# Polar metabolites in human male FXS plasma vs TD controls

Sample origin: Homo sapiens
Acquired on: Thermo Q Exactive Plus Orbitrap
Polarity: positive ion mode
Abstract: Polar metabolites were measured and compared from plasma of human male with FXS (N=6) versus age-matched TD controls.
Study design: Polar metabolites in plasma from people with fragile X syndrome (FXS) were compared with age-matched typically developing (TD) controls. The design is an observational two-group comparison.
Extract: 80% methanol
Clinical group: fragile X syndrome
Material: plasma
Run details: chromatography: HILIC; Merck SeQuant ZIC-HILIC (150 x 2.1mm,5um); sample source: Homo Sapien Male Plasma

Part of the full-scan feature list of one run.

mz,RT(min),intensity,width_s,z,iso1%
281.127,4.68,2.9e5,21,-,-
116.107,4.68,2.1e5,50,-,-
179.118,4.68,1.7e5,10,-,-
124.076,4.68,1.4e5,37,-,-
113.476,4.68,1.1e5,17,-,-
192.102,4.68,1.0e5,21,-,-
137.071,4.70,2.4e5,222,-,-
346.090,4.70,1.7e5,21,-,-
227.136,4.70,1.3e5,16,-,-
104.110,4.70,1.1e5,17,-,-
191.081,4.70,1.0e5,107,-,-
521.511,4.70,8.9e4,17,-,-
216.142,4.70,8.2e4,11,-,-
167.076,4.70,8.0e4,24,-,-
72.045,4.70,7.8e4,52,-,-
114.105,4.72,4.9e5,17,-,-
158.096,4.72,1.7e5,208,-,-
213.094,4.72,7.5e4,57,-,-
114.027,4.75,4.6e5,17,-,-
154.020,4.75,1.3e5,19,-,-
163.086,4.75,1.1e5,54,-,-
214.099,4.75,9.7e4,26,-,-
138.055,4.75,9.6e4,52,-,-
85.029,4.75,7.4e4,13,-,-
192.069,4.77,2.4e5,19,-,-
122.071,4.77,1.6e5,53,-,-
90.055,4.77,1.5e5,11,-,-
291.044,4.77,1.2e5,16,-,-
197.128,4.77,1.1e5,97,-,-
278.247,4.77,6.7e4,9,-,-
198.112,4.77,5.6e4,10,-,-
181.053,4.79,3.5e5,17,-,-
130.050,4.79,3.4e5,16,-,-
125.082,4.79,2.3e5,271,-,-
116.090,4.79,1.1e5,10,-,-
170.096,4.79,9.8e4,40,-,-
260.071,4.79,7.9e4,29,-,-
172.112,4.79,6.7e4,13,-,-
156.102,4.79,5.8e4,13,-,-
144.081,4.82,3.4e5,14,-,-
